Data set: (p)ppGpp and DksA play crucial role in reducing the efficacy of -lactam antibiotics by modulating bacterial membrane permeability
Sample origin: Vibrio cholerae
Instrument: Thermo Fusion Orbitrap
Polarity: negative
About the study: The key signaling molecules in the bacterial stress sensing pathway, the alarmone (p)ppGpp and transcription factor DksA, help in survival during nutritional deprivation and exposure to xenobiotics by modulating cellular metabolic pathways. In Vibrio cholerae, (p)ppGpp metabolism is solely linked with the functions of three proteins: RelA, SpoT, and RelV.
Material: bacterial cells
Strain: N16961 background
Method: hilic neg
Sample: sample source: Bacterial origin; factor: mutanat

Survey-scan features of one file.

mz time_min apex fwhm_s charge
344.7914 5.79 9.4e3 23 -
314.9803 5.79 9.1e3 32 -
246.8143 5.79 8.1e3 27 -
173.0818 5.79 8.0e3 41 -
134.9255 5.79 7.9e3 23 -
239.0675 5.79 7.8e3 9 -
275.0542 5.79 7.7e3 12 -
241.1811 5.79 6.6e3 53 -
420.7213 5.79 6.1e3 27 -
396.6768 5.79 6.0e3 37 -
95.0249 5.79 6.0e3 16 -
362.8199 5.79 5.8e3 18 -
453.6006 5.79 5.3e3 7 -
277.0866 5.79 4.9e3 7 -
134.9432 5.82 2.9e4 34 -
254.9681 5.82 1.4e4 37 -
240.7982 5.82 1.0e4 28 -
384.8671 5.82 7.7e3 11 -
412.7083 5.82 5.6e3 28 -
352.8619 5.82 5.4e3 14 -
370.8335 5.82 5.4e3 16 -
162.9398 5.82 5.2e3 34 -
418.7240 5.82 5.1e3 25 -
398.6741 5.82 5.0e3 9 -
368.8932 5.82 4.9e3 18 -
158.9699 5.82 4.6e3 16 -
116.9723 5.85 3.6e4 37 -
316.1516 5.85 2.3e4 9 -
165.0406 5.85 1.3e4 76 -
294.9032 5.85 1.1e4 14 -
322.7442 5.85 9.6e3 27 -
346.7887 5.85 9.6e3 16 -
202.0263 5.85 9.0e3 43 -
417.5716 5.85 7.9e3 9 -
192.0877 5.85 7.7e3 23 -
328.8174 5.85 7.3e3 12 -
159.9652 5.85 5.9e3 27 -
380.8893 5.85 5.1e3 14 -
169.0869 5.85 4.6e3 23 -
98.9667 5.88 4.1e4 52 -
784.1506 5.88 2.8e4 7 -
356.9929 5.88 1.6e4 14 -
439.5846 5.88 1.4e4 11 -
203.0561 5.88 1.3e4 11 -
320.7469 5.88 1.0e4 23 -
286.8901 5.88 9.6e3 25 -
272.8562 5.88 6.9e3 14 -
346.1622 5.88 6.8e3 18 -
215.0099 5.88 6.5e3 67 -
405.5444 5.88 6.4e3 7 -
320.8043 5.88 5.8e3 23 -
171.0662 5.88 5.5e3 69 -
394.8958 5.88 5.2e3 23 -
180.0877 5.88 4.9e3 28 -
428.7919 5.88 4.8e3 7 -
191.0560 5.88 4.8e3 11 -
205.0830 5.91 2.8e4 9 -
188.0564 5.91 2.2e4 9 -
386.0335 5.91 8.2e3 11 -
808.1194 5.91 7.8e3 9 -
159.0774 5.94 4.2e4 9 -
241.9605 5.94 4.0e4 5 -
156.0302 5.94 2.0e4 9 -
130.0509 5.94 1.2e4 32 -
383.0522 5.94 9.0e3 9 -
189.0880 5.94 8.4e3 9 -
538.0464 5.97 5.3e4 5 -
168.0277 5.97 4.7e4 14 -
382.5505 5.97 3.9e4 9 -
739.0302 5.97 2.9e4 5 -
500.0902 5.97 2.2e4 11 -
591.9763 5.97 1.8e4 5 -
589.9970 5.97 1.8e4 5 -
230.0074 5.97 1.5e4 12 -
302.0495 5.97 1.4e4 7 -
723.0562 5.97 1.2e4 9 -
425.5689 5.97 1.2e4 9 -
596.0207 5.99 5.2e4 9 -
644.0308 5.99 4.8e4 9 -
352.9971 5.99 4.1e4 16 1
781.0301 5.99 4.1e4 7 -
339.0459 5.99 3.7e4 9 -
243.0624 5.99 3.6e4 9 -
134.8646 5.99 3.3e4 18 -
72.9929 5.99 3.2e4 14 -
791.0841 5.99 3.2e4 9 1
234.0620 5.99 3.1e4 7 -
373.1003 5.99 2.9e4 9 -
228.0488 5.99 2.9e4 14 -
829.0402 5.99 2.2e4 5 -
134.8660 5.99 2.0e4 18 -
716.0519 5.99 1.7e4 7 -
136.8630 5.99 1.4e4 14 -
195.0510 5.99 1.3e4 12 -
145.5788 5.99 1.3e4 12 -
261.9870 5.99 1.2e4 12 -
163.0248 5.99 1.1e4 16 -
146.5149 5.99 9.8e3 14 -
132.6082 5.99 9.4e3 7 -
274.0935 5.99 8.4e3 7 -
